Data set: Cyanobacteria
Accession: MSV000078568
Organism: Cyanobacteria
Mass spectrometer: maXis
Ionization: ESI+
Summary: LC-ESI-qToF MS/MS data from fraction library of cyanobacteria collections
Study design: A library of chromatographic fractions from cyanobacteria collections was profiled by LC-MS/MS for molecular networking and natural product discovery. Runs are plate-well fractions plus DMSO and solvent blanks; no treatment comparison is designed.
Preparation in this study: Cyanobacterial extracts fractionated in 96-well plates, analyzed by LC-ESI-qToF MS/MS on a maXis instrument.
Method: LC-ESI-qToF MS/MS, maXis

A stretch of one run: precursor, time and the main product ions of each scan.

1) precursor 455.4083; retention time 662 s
175.1033	62
182.9801	54
184.9790	47
227.0584	85
245.1813	47
315.3111	59
319.0390	46
321.0193	90
321.0685	46
322.0286	62
329.3159	46
419.4433	53
453.4332	100
453.4913	99

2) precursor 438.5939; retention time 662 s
121.1227	48
130.0472	44
165.1106	45
185.9834	42
224.2452	47
227.0593	100
266.0833	46
271.2900	38
277.9323	49
323.0150	47
346.2948	57
372.3329	41
381.3891	48
399.4540	42

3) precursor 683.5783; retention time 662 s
217.0262	15
221.1770	13
227.0571	21
363.1049	13
438.4573	14
455.5263	18
496.5092	12
516.1370	13
524.6634	13
567.1672	12
615.6426	14
617.6758	13
667.8725	13
681.8954	100

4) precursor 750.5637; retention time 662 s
159.0416	16
227.0620	38
363.0916	17
653.6311	13
683.7662	14
693.6798	13
695.6962	11
709.7245	100
710.7275	57
711.7240	81
712.7280	45
713.7249	17
747.1937	13
747.2341	14

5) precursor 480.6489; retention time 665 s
182.1785	15
189.0984	13
243.0509	13
266.2291	12
276.2919	13
277.2455	14
285.0542	13
304.7203	13
308.3162	14
324.7661	13
332.2982	13
441.5090	100
442.5188	17
477.5343	14

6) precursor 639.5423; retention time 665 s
122.1520	33
227.0617	27
251.2482	34
293.1076	26
419.4431	27
438.9695	28
481.4969	29
570.5699	33
591.5834	43
636.8301	43
637.6036	31
637.7089	53
637.8565	100
637.9254	32

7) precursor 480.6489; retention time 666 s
149.1002	17
150.0958	18
161.0692	18
187.1548	15
227.0600	26
245.1267	18
250.1295	16
314.8434	16
343.2787	18
430.0665	17
441.5125	100
442.4582	16
442.5168	37
478.5598	27

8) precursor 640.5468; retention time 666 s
127.0975	25
227.0562	21
402.1308	35
402.2427	20
406.2202	22
459.5371	20
507.4017	21
553.5765	26
556.5425	24
557.1202	19
571.5829	20
584.1126	20
637.8454	100
638.8399	59

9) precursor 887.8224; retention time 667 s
159.0430	20
227.0591	29
341.2610	10
374.1434	10
455.5352	100
455.6799	10
456.5394	40
457.4895	13
457.5396	28
466.7536	15
545.1266	9
614.5576	12
710.3262	10
817.8990	10

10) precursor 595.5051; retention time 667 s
142.1286	15
173.1603	27
227.0645	22
228.0698	16
363.1030	28
373.1391	17
389.0427	24
457.5424	16
470.1743	16
525.5418	32
547.5313	18
592.6330	26
593.6448	24
593.7977	100

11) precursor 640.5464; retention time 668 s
151.1852	41
180.2253	45
187.1547	45
227.0548	68
261.2514	41
371.3420	41
553.5648	72
569.5874	41
603.1738	49
637.6924	51
637.8386	100
638.5786	57
638.6976	59
638.8490	56

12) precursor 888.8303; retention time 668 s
159.0384	28
227.0583	35
316.3070	9
321.0098	10
329.2611	9
363.0979	10
455.5328	100
456.5353	14
471.5103	14
547.5406	9
567.5737	9
575.5472	11
693.2803	9
876.3358	9

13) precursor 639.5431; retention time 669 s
159.0372	25
230.2330	23
233.2263	23
328.0668	20
363.0974	27
364.1156	27
431.1151	38
499.1469	27
592.5895	20
624.8328	20
636.7544	19
637.1960	20
637.6070	22
637.8440	100

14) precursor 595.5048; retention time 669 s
184.9754	43
186.9669	22
229.2405	22
253.0028	36
390.0293	22
525.5400	29
534.5877	25
562.6439	24
592.7881	23
592.9384	26
593.6163	29
593.6537	24
593.7961	100
595.4999	23

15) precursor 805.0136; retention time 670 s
227.0584	100
266.0977	25
326.0800	12
363.1003	32
405.1136	12
431.1125	20
441.4989	15
463.3248	12
499.1361	18
567.1503	12
576.0737	11
728.7278	13
801.8819	13
802.0466	14

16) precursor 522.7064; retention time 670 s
157.0230	13
184.9781	54
321.0190	34
323.3362	15
363.3960	15
455.5300	100
456.5445	30
480.7459	77
481.7504	40
486.5272	13
490.0455	15
503.5481	25
520.6080	15
520.8244	55

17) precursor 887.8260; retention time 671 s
227.0616	38
363.1046	12
431.1480	8
455.5318	100
456.5296	23
457.5548	8
472.5505	9
482.1428	9
635.1779	12
725.4053	8
817.9587	9
885.0378	9
885.0885	12
885.9846	13

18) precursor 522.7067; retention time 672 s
138.1565	19
154.1461	18
184.9768	20
261.2582	20
291.2979	22
321.0149	25
398.2930	17
441.5143	30
449.6630	17
455.5296	85
480.7434	90
481.7470	44
520.0687	29
520.8395	100

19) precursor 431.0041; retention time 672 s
133.1475	7
149.0974	12
159.0399	19
162.0888	7
227.0597	100
228.0671	8
229.0722	8
235.2491	8
295.2310	7
363.1083	9
415.4533	12
417.4524	7
428.4297	8
429.4570	9

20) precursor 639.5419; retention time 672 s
130.0493	25
136.1311	27
159.0451	41
198.0658	25
229.0654	27
284.9976	24
319.3765	25
347.3546	30
366.2934	24
367.3028	25
371.3492	30
553.5998	28
597.1725	31
637.8469	100

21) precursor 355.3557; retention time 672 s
187.1495	100
218.0270	48
227.0561	37
288.2821	41
295.0121	41
340.0747	38
353.3672	45
353.4272	73
355.3562	47

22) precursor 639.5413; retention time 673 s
267.0202	28
271.2184	28
283.3298	44
340.3018	27
363.0102	38
415.2982	29
433.0437	31
569.4633	68
570.5575	37
604.5316	31
607.5347	30
637.5672	47
637.6948	100
637.9091	28

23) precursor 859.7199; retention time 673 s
159.0031	48
227.0058	100
266.0248	81
270.0922	29
295.0079	32
315.2417	32
420.9870	29
431.0169	36
441.4077	60
442.4023	31
455.4213	37
487.4833	31
517.4518	37
858.1434	32

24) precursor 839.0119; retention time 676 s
91.0077	9
159.0028	15
227.0033	100
231.0844	9
266.0235	12
363.0173	37
470.0250	9
499.0203	11
567.0227	41
635.0319	32
703.0417	21
771.0283	15
771.6694	16
805.4778	9

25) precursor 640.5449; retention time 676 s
226.1798	18
227.0026	29
267.0457	19
283.3319	40
301.0454	19
317.1944	19
342.3342	20
367.2913	20
413.3530	20
636.6318	18
637.5329	20
637.6350	18
637.6913	100
638.6924	61

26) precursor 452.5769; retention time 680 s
107.9659	66
141.1251	70
166.8276	59
175.0187	75
228.2636	62
235.0899	69
252.8740	69
293.1708	82
310.8526	62
384.1866	69
385.2496	82
393.2047	59
397.2082	75
419.2247	100

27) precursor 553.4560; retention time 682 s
129.9912	12
337.8560	11
441.2112	23
442.2161	11
464.5248	11
497.2761	67
498.2852	39
518.3450	11
550.4869	14
550.6197	36
551.3505	100
551.4855	16
551.6326	19
551.8489	10

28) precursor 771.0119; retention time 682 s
158.9641	19
175.1531	11
216.9274	11
226.9510	100
244.7672	11
265.9680	14
362.9234	22
427.3880	14
430.9161	33
498.8988	22
566.8910	33
634.8829	26
767.5432	11
767.5993	12

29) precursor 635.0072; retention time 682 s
158.8579	16
158.9624	48
214.1493	16
226.8890	16
226.9489	100
294.9417	22
362.9264	72
363.9348	31
401.9355	16
430.9101	71
431.1684	16
498.8969	16
566.8889	19
569.3196	16

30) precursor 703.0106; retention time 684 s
158.9632	26
226.9478	100
227.2056	9
265.9579	13
269.9646	10
362.9307	19
430.9132	97
431.9212	11
498.9026	19
553.8509	9
566.8830	21
654.4438	10
669.5049	12
701.3965	16

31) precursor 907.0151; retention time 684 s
226.9493	100
265.9667	19
311.2913	24
362.9233	29
401.9323	29
430.9121	32
494.5687	16
498.9221	19
566.8890	27
634.8712	26
770.8438	39
838.8350	20
903.5591	36
904.5702	28

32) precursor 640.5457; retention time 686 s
116.9619	14
135.0002	14
158.9604	16
226.9491	19
228.9589	17
265.9655	14
283.2592	41
375.2116	14
430.9003	19
432.9224	18
504.9425	16
567.6808	14
637.5378	100
638.5394	51

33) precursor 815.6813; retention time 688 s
150.1239	74
158.9682	38
226.9475	96
265.9589	54
269.0015	33
273.0043	35
300.9702	32
362.9195	100
388.8506	36
455.3123	32
503.8885	43
635.1053	38
785.1259	48
813.4893	43

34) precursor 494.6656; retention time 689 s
100.0777	18
158.9627	16
197.0696	14
226.9525	100
245.7928	14
272.1675	14
311.1635	15
324.3752	16
362.9304	33
389.8532	14
452.4829	36
455.3185	46
463.7820	15
492.5423	35

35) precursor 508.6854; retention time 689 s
128.9596	38
142.0636	38
195.2109	33
226.9592	61
272.1183	33
284.3188	31
287.1532	36
441.3024	42
468.2317	34
469.3219	100
470.3339	41
471.3336	43
506.1395	39
506.5656	46

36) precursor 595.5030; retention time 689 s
158.9663	37
226.9529	100
230.1418	27
252.8756	30
259.0833	26
287.1566	24
362.9296	58
458.9692	23
489.2630	28
525.2828	51
526.2858	48
539.6111	26
553.4565	27
592.9331	28

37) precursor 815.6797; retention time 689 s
158.9632	40
200.9573	36
226.9503	100
257.1014	37
273.0907	40
403.2454	37
419.2234	36
514.8521	36
525.3479	49
531.3394	37
649.0787	45
811.5345	39
813.4810	37
813.6255	36

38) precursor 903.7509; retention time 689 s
120.8658	11
158.9629	16
226.9508	100
298.9243	9
320.8670	12
362.8788	10
362.9261	22
430.9149	24
481.5824	10
522.6060	10
634.8848	10
770.8669	13
826.5679	11
884.5566	11

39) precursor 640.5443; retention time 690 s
122.0971	11
226.9539	14
232.0717	13
283.2699	12
311.3028	11
381.2968	13
504.9226	11
570.3208	11
606.4025	13
631.4173	14
637.3809	17
637.5395	100
638.2958	15
638.5398	42

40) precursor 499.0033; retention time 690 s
158.9637	9
226.9509	100
294.9385	11
362.9250	28
430.9096	9
452.4915	11
453.4991	8
455.3129	21
463.7727	6
495.5630	9
496.5078	7
496.5715	24
497.2340	8
497.3193	8

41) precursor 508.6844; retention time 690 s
216.1057	29
232.1382	33
238.2594	28
254.2822	28
367.7616	37
438.2399	53
440.2497	28
441.2982	100
442.2875	34
469.3223	47
470.3305	37
472.2570	30
505.5087	34
506.5211	33

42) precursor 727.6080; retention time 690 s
158.9655	33
226.9528	31
252.8753	44
284.8010	36
362.9214	91
388.8439	31
593.8030	31
657.3716	34
685.4449	76
686.4343	66
702.8434	32
724.5122	35
725.4093	32
725.5795	100

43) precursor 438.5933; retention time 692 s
135.0027	75
174.8718	66
175.0271	67
199.0880	69
214.2647	67
227.2013	67
268.1537	69
271.1532	100
373.1145	94
401.0096	85
422.4793	67
424.9040	70
435.2285	73
436.2996	75

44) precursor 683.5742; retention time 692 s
214.1586	10
226.9576	9
242.9315	8
246.1113	9
282.9429	10
283.2476	8
344.8379	9
379.9135	9
406.7799	10
444.9789	8
557.2527	9
613.3365	13
681.3630	8
681.5585	100

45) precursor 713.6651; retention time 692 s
90.9784	38
197.9756	31
222.1402	32
226.9493	100
245.1509	40
269.9455	33
271.0844	38
362.9170	47
439.4932	33
480.8430	40
709.0906	31
711.4322	96
711.5637	36
711.6299	32

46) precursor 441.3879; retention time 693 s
149.0161	5
214.2527	6
242.2877	5
275.1061	7
276.7110	5
315.1494	5
347.1830	7
364.1887	7
372.1573	9
385.2711	5
406.2126	6
438.2347	6
438.5008	100
439.5027	75

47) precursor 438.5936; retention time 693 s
73.1046	88
129.9978	77
149.0574	71
232.9832	92
242.2838	100
253.1332	72
255.9809	63
268.9711	62
300.9725	63
315.1627	68
355.0162	86
371.1559	66
404.2419	72
436.2954	91

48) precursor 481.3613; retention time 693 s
107.9629	12
142.0957	13
158.9630	12
210.1063	14
212.0199	12
228.2363	14
228.9433	12
282.3062	16
301.0967	12
318.0714	13
333.7171	15
337.1792	15
441.2957	100
476.2968	12

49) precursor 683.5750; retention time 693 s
147.0889	7
158.9605	6
184.8910	7
226.9520	8
345.1617	6
375.1885	6
397.2831	6
419.2318	6
430.9039	6
430.9570	6
439.2537	6
681.4147	11
681.5574	100
683.5669	12

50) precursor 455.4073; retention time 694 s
211.1315	60
218.9157	53
226.9539	78
290.1023	58
337.1538	59
387.3049	50
419.2368	50
419.7217	55
420.2437	53
452.5004	98
453.2116	63
453.2374	100
453.2923	55
453.5191	83

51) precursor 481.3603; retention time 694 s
226.9504	60
228.2695	33
254.2846	32
255.2875	35
258.2654	31
312.3312	44
360.8058	32
385.1893	32
438.4953	30
441.2949	98
442.2979	100
478.3020	34
479.2477	31
479.2980	32

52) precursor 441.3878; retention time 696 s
133.0856	5
139.1113	5
154.8087	6
226.9458	6
399.2435	6
406.7186	6
415.1324	5
418.7280	7
425.2187	6
438.2336	14
438.5019	100
439.2358	5
439.2726	9
439.5044	65

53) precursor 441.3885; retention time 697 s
90.9744	6
133.0811	6
150.1187	6
245.0599	6
268.9650	6
304.9732	6
307.2220	6
336.7451	6
372.1495	6
372.2186	7
438.2398	23
438.5026	88
439.2459	11
439.5037	100

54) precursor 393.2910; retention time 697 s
121.0029	65
149.0212	47
166.0960	68
226.9450	100
242.2460	48
265.9582	44
279.2826	59
325.0653	45
329.1282	69
353.0176	47
353.9715	48
391.2037	87
391.3728	45
393.2947	74

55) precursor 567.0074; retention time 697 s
158.9637	54
226.9503	100
227.9561	33
238.1477	17
294.9395	25
362.9272	98
430.9131	66
498.8988	20
510.5734	22
522.5522	33
523.5701	18
564.5123	19
565.1967	31
565.3599	25

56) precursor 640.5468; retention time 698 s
129.9935	21
147.0771	23
158.9639	41
166.0806	20
171.0119	21
226.9473	55
241.1139	24
243.1108	20
283.2668	20
437.8793	38
449.2947	31
489.2821	20
637.5374	100
638.5347	86

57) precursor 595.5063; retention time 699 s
226.9517	50
320.8645	26
327.2186	25
430.9159	56
525.2925	80
526.2917	43
550.5909	33
591.6522	27
592.5111	38
593.2795	24
593.3257	25
593.3951	25
593.4543	31
593.5131	100

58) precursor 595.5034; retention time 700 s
129.9870	32
226.9511	100
252.8789	35
254.2877	43
282.3160	30
284.3069	29
294.9383	33
362.9280	94
430.9234	40
456.8395	35
512.8568	29
525.2924	84
592.5182	29
593.5064	99

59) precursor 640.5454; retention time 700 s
226.9502	41
265.9784	27
283.2639	35
337.9301	23
371.1685	22
392.9145	23
428.3604	24
436.9442	24
566.8856	31
569.3010	34
603.4525	23
636.8919	23
637.5403	100
638.5385	67

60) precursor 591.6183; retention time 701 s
155.0866	35
168.0614	37
184.8864	38
186.8966	34
217.1068	34
252.8789	87
254.2854	34
297.2538	35
320.8601	55
525.2841	100
526.2911	37
547.4420	34
556.8866	34
589.3980	45
